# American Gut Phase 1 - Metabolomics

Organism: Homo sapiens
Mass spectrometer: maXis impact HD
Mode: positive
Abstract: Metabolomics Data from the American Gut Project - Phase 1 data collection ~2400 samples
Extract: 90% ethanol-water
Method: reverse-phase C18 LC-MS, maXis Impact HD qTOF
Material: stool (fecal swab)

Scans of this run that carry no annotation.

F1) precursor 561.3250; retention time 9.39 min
strong (>30%): 282.279 310.311 559.381
medium (5-30%): 81.069 124.084 283.280 309.325 311.310 327.339 561.329

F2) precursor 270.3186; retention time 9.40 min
strong (>30%): 270.315
medium (5-30%): 85.099
weak (<5%): 209.134 251.120

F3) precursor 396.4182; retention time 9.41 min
strong (>30%): 396.416
medium (5-30%): 83.083 87.041 95.085 239.165 284.290 299.119
weak (<5%): 115.074 391.802

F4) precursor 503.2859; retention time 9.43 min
strong (>30%): 503.283
medium (5-30%): 108.080 146.111 275.102 311.288 341.305 416.225 457.271 458.262 501.340

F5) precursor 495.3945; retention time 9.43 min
strong (>30%): 98.983
medium (5-30%): 97.098 116.993 129.112 267.173 270.320 296.294 435.355 436.382 492.498

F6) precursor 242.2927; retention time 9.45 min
strong (>30%): 85.102 115.050

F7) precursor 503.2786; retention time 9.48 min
strong (>30%): 161.129 191.108 309.270 311.296 343.172 458.271 465.221 500.754 501.358
medium (5-30%): 101.057

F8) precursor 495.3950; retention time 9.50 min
strong (>30%): 98.983
medium (5-30%): 227.204 267.165 268.173 283.179 409.330 435.363 436.372 439.284 457.350

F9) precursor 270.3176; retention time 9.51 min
strong (>30%): 270.315
medium (5-30%): 85.100 151.151 228.234
weak (<5%): 237.185

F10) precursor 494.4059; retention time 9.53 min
strong (>30%): 98.983
medium (5-30%): 106.086 116.996 226.214 267.171 269.171 283.174 435.350 457.353 492.535

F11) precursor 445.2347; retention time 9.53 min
strong (>30%): 399.232 443.299 443.339
medium (5-30%): 163.108 179.172 203.104 239.158 302.939 341.205 342.195

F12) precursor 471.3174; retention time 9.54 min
strong (>30%): 98.983 126.090 175.134 195.822 283.170 285.137 293.204 425.286 468.249 468.541

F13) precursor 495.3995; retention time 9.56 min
strong (>30%): 98.983
medium (5-30%): 87.045 116.994 255.231 267.169 435.360 493.544
weak (<5%): 436.396 478.509 493.224

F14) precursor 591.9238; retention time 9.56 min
strong (>30%): 175.132 227.198 310.305 311.287 327.343 573.269 573.525 588.414 588.548 589.368

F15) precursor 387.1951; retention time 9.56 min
strong (>30%): 387.200
medium (5-30%): 138.135 223.058 256.148 292.184 322.321 341.194 342.176 385.221
weak (<5%): 299.061

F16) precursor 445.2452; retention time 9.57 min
strong (>30%): 443.320 445.239
medium (5-30%): 203.105 223.092 229.019 255.230 396.360 429.253 443.216 443.277

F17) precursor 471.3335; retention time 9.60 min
strong (>30%): 471.329
medium (5-30%): 97.066 98.980 125.058 291.271 307.110 409.381 427.275 451.360 469.291

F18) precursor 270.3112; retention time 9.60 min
strong (>30%): 270.314
weak (<5%): 85.106 200.204 230.134 230.253 233.223 234.148 254.242

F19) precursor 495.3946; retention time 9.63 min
strong (>30%): 98.983
medium (5-30%): 116.995 267.167 435.361 436.347 437.369
weak (<5%): 99.986 239.117 283.190 493.212

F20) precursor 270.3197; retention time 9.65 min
strong (>30%): 85.099 113.134 156.006

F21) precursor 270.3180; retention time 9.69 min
strong (>30%): 270.318
medium (5-30%): 217.186
weak (<5%): 85.099 131.060 156.183 199.156

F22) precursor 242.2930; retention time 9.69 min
strong (>30%): 85.100 196.058

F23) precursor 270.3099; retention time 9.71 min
strong (>30%): 127.146 131.949 185.131 209.187 233.232

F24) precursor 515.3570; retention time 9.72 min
strong (>30%): 515.355
medium (5-30%): 98.985 242.153 283.257 327.203 416.046 495.435 512.447 512.514 513.401

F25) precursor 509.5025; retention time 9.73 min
strong (>30%): 254.248 281.297 509.498
medium (5-30%): 133.088 177.109 255.250 256.253 271.277 283.274 507.330

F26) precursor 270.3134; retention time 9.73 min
strong (>30%): 270.316
medium (5-30%): 85.102

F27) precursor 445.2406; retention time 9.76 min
strong (>30%): 445.241
medium (5-30%): 95.083 109.102 149.041 182.032 225.043 359.027 389.245 399.163 443.325

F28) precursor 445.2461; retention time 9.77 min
strong (>30%): 443.300 443.336 445.240
medium (5-30%): 319.055 342.198 357.191 399.225 443.253

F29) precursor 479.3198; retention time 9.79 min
strong (>30%): 98.983 267.170
medium (5-30%): 116.993 177.128 256.262 435.356 477.287 479.316
weak (<5%): 85.098 199.169

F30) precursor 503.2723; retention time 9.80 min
strong (>30%): 137.094 149.126 159.057 220.048 312.296 341.179 355.226 399.253 457.287 501.511

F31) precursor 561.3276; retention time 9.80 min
strong (>30%): 124.085 559.378 561.326
medium (5-30%): 282.278 283.262 310.310 457.278 458.293 515.318 559.522

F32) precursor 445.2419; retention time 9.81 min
strong (>30%): 399.230 443.302 445.239
medium (5-30%): 85.100 154.059 164.983 236.202 265.224 440.045 443.330

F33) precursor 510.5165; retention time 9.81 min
strong (>30%): 254.251 282.278
medium (5-30%): 98.986 227.194 228.238 253.263 281.291 283.281 508.567 510.512

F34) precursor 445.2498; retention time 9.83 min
strong (>30%): 357.200 399.172 399.229 443.306 443.335 443.383
medium (5-30%): 77.039 279.074 430.082 442.436

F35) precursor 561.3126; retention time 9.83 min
strong (>30%): 124.085 559.379
medium (5-30%): 183.066 191.176 282.276 299.312 309.329 310.304 515.313 559.520

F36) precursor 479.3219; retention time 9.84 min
strong (>30%): 98.982 479.319
medium (5-30%): 116.989 267.173 268.177 435.359 436.361
weak (<5%): 228.233 259.176 420.321

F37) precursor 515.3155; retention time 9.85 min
strong (>30%): 121.011 133.086 195.765 205.108 217.120 395.244 426.804 469.337 513.334 513.496

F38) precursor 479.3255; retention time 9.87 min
strong (>30%): 98.982 479.327
medium (5-30%): 116.995 228.237 267.137 267.171 268.176 435.360 436.373
weak (<5%): 284.210

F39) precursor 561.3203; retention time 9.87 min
strong (>30%): 559.384 561.326
medium (5-30%): 124.086 282.282 309.335 310.308 346.043 515.251 515.320 559.520

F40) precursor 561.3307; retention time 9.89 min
strong (>30%): 559.379 561.326
medium (5-30%): 124.088 222.143 281.294 282.280 310.311 435.365 479.321 559.506

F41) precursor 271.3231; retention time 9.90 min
strong (>30%): 85.100

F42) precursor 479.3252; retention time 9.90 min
strong (>30%): 98.984
medium (5-30%): 167.071 268.167 312.146 435.365 479.326
weak (<5%): 116.994 267.175 283.239 436.366

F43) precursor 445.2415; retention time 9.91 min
strong (>30%): 445.240
medium (5-30%): 190.107 375.305 399.235 443.332
weak (<5%): 95.077 117.009 203.181 223.134 416.170

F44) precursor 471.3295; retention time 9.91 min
strong (>30%): 471.329
medium (5-30%): 195.096 340.048 404.279 453.917 469.208 469.316
weak (<5%): 171.136 283.171 369.202

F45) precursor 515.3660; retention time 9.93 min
strong (>30%): 167.059 178.117 180.093 345.197 431.222 439.839 468.208 469.320 483.251 512.401

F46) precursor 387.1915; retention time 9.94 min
strong (>30%): 145.098 177.089 284.152 339.347 341.190 341.257 359.269 385.248 385.300
medium (5-30%): 283.154

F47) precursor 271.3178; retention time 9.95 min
strong (>30%): 271.315
medium (5-30%): 127.994 141.161 269.174

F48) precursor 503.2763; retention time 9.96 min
strong (>30%): 503.283
medium (5-30%): 125.097 190.069 198.083 311.293 335.152 399.206 457.269 458.289 501.318

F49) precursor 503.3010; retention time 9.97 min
strong (>30%): 143.066 155.101 241.100 355.280 457.277 501.354 501.382
medium (5-30%): 443.126 456.875 500.362

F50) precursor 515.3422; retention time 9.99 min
strong (>30%): 81.029 87.043 98.981 101.059 135.116 151.075 176.936 229.189 469.312 513.366

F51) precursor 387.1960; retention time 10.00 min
strong (>30%): 387.196
medium (5-30%): 284.024 332.121 341.191 342.096 385.266
weak (<5%): 215.119 283.151 284.270 329.210

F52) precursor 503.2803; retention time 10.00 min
strong (>30%): 503.282
medium (5-30%): 447.299 457.278 458.282 501.303 501.347 501.391
weak (<5%): 254.101 262.254 501.488

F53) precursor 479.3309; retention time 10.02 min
strong (>30%): 98.983 479.324
medium (5-30%): 87.046 100.981 116.996 124.932 267.172 311.131 318.210 435.354

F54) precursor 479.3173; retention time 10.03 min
strong (>30%): 98.982
medium (5-30%): 83.085 97.064 116.993 267.175 311.052 311.140 368.221 435.358 477.273

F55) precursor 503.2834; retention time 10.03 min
strong (>30%): 503.280
medium (5-30%): 99.025 99.078 301.118 399.242 457.270 461.076 475.282 501.349 501.386

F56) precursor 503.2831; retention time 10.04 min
strong (>30%): 503.283
medium (5-30%): 125.020 137.131 147.082 319.124 385.057 457.263 458.282 494.819 501.314

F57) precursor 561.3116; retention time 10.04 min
strong (>30%): 559.377
medium (5-30%): 108.974 124.082 264.259 282.279 310.309 311.316 457.288 515.319 559.520

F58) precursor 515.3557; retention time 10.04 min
strong (>30%): 515.353
medium (5-30%): 270.253 511.821 512.490 512.524 513.341
weak (<5%): 409.216 459.301 471.240 513.409

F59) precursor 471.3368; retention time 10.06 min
strong (>30%): 98.982 133.081 266.249 351.040 425.322 427.399 428.037 469.325 469.536

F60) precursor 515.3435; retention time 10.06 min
strong (>30%): 151.054 215.143 283.268 411.270 420.293 427.261 469.274 470.317 474.296 513.331

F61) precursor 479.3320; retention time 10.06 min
strong (>30%): 98.983
medium (5-30%): 98.962 116.996 124.938 267.172 309.273 311.146 436.370 476.314 477.269

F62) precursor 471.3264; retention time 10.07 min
strong (>30%): 471.325
medium (5-30%): 283.181 363.153 391.323 400.399 469.316
weak (<5%): 468.264

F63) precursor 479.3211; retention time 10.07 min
strong (>30%): 98.984 479.323
medium (5-30%): 137.038 175.052 208.105 285.009 353.395 384.377 435.356 477.217

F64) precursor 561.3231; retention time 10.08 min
strong (>30%): 559.381 561.323
medium (5-30%): 124.088 310.310 373.390 435.355 515.320 559.517
weak (<5%): 160.101 549.933

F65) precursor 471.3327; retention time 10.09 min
strong (>30%): 471.329
medium (5-30%): 185.157 227.189 397.288 423.338 468.258 468.302
weak (<5%): 255.161 290.184 427.274

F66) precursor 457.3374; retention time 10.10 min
strong (>30%): 457.339
medium (5-30%): 160.050 188.040 328.966 371.236 395.317 455.295 455.342
weak (<5%): 137.131 416.969

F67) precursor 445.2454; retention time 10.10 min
strong (>30%): 445.242
medium (5-30%): 225.043 283.175 399.231 429.079 442.359 443.307
weak (<5%): 90.972 119.082 131.079

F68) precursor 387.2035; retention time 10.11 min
strong (>30%): 387.198
medium (5-30%): 271.030 341.187 385.258
weak (<5%): 174.016 208.054 341.132 342.197

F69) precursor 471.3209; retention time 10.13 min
strong (>30%): 471.327
medium (5-30%): 322.195 460.287
weak (<5%): 469.204

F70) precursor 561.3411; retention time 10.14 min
strong (>30%): 559.383
medium (5-30%): 124.090 189.005 282.282 309.309 310.310 357.188 558.366 559.439 559.517

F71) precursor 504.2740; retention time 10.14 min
strong (>30%): 343.171 387.762 399.239 457.267 458.284 459.274 501.484 501.844 502.332

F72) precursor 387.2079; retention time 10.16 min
strong (>30%): 341.191 385.256
medium (5-30%): 161.058 172.036 200.091

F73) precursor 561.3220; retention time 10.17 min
strong (>30%): 559.381 559.519 561.325
medium (5-30%): 124.086 125.077 197.035 282.277 310.310 515.320 558.400

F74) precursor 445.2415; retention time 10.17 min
strong (>30%): 443.302 445.242
medium (5-30%): 113.054 119.084 248.165 366.143 399.242 401.246
weak (<5%): 443.128 443.239

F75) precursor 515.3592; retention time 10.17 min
strong (>30%): 515.352
medium (5-30%): 90.971 333.279 396.248 495.241 504.188 513.339
weak (<5%): 498.274 512.363 513.281

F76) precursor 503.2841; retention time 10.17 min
strong (>30%): 503.282
medium (5-30%): 156.154 354.234 374.021 437.193 443.330 457.277 483.763 485.152 501.245

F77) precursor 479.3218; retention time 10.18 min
strong (>30%): 98.983 479.323
medium (5-30%): 116.993 124.937 221.136 226.222 297.202 356.098 435.365 436.363

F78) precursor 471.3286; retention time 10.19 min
strong (>30%): 471.331
medium (5-30%): 374.201 401.007 422.335 469.254 469.299
weak (<5%): 160.091 453.267 468.363

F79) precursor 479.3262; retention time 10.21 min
strong (>30%): 98.984 479.320
medium (5-30%): 85.098 124.936 267.179 276.893 311.128 365.194 407.188 476.293

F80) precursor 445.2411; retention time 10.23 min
strong (>30%): 445.240
medium (5-30%): 82.943 341.026 341.187 399.237 400.235 400.270 426.274 443.304
weak (<5%): 161.090

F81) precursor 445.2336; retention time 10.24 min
strong (>30%): 399.235 443.299 443.344
medium (5-30%): 163.108 175.039 205.121 223.908 341.192 400.234 442.987

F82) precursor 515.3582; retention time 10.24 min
strong (>30%): 515.353
medium (5-30%): 79.049 201.046 325.128 326.060 345.150 411.273 430.660 469.311 502.710

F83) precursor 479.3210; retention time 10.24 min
strong (>30%): 479.325
medium (5-30%): 98.983 124.936 227.197 311.131 311.175 435.363 436.446 460.398 476.222

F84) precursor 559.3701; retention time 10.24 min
strong (>30%): 124.085 165.126 457.268 461.244 479.315 515.315 516.288 556.392 557.018 557.366

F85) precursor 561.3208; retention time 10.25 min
strong (>30%): 559.382 561.326
medium (5-30%): 98.985 282.276 310.312 559.299 559.475 559.517
weak (<5%): 125.093 297.939

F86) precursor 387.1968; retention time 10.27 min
strong (>30%): 385.254 387.198
medium (5-30%): 327.166 341.194
weak (<5%): 88.037 89.060 99.042 283.179 307.165 342.204

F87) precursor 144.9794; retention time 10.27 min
strong (>30%): 121.964 131.959
medium (5-30%): 122.967 123.961 144.980

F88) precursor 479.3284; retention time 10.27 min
strong (>30%): 98.982 479.326
medium (5-30%): 87.042 140.013 240.105 267.172 363.184 461.188 465.335 476.302

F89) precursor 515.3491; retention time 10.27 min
strong (>30%): 515.353
medium (5-30%): 283.269 327.179 348.108 378.652 424.408
weak (<5%): 199.168 342.261

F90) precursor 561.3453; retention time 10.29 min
strong (>30%): 559.384
medium (5-30%): 124.084 282.278 310.310 457.273 515.318 516.322 558.360 559.291 559.512

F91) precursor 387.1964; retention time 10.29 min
strong (>30%): 387.194
medium (5-30%): 81.030 216.918 265.138 300.013 328.228 339.345 341.196 385.258
weak (<5%): 239.170

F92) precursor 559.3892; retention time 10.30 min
strong (>30%): 559.381
medium (5-30%): 88.042 124.086 175.132 254.997 473.285 508.346 515.317 556.318 557.366

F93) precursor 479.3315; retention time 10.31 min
strong (>30%): 479.325
medium (5-30%): 98.983 221.036 267.174 311.136 312.144 435.363
weak (<5%): 227.198 255.236 353.265

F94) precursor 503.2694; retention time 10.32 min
strong (>30%): 87.044 125.092 422.968 426.227 437.170 443.309 455.304 457.266 501.296 501.364

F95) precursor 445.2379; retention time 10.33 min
strong (>30%): 443.294 445.241
medium (5-30%): 179.111 216.924 399.229
weak (<5%): 184.891 341.186 367.018 375.136 400.242

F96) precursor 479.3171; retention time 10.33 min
strong (>30%): 479.321
medium (5-30%): 98.983 250.995 311.147 436.361
weak (<5%): 203.120 224.863 312.138 374.072 441.787

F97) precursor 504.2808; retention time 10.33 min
strong (>30%): 457.273 460.981 501.374 504.285
medium (5-30%): 177.067 178.878 235.061 411.271 438.194 487.343

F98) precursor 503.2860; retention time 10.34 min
strong (>30%): 503.282
medium (5-30%): 143.065 399.228 412.278 444.290 457.273 501.305 501.340 501.369 501.505

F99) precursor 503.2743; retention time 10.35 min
strong (>30%): 218.066 242.773 321.092 344.188 357.166 366.978 457.282 458.269 476.822 501.346

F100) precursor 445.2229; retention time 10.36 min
strong (>30%): 206.118 293.165 399.232 443.303
medium (5-30%): 135.001 230.033 265.021 443.219
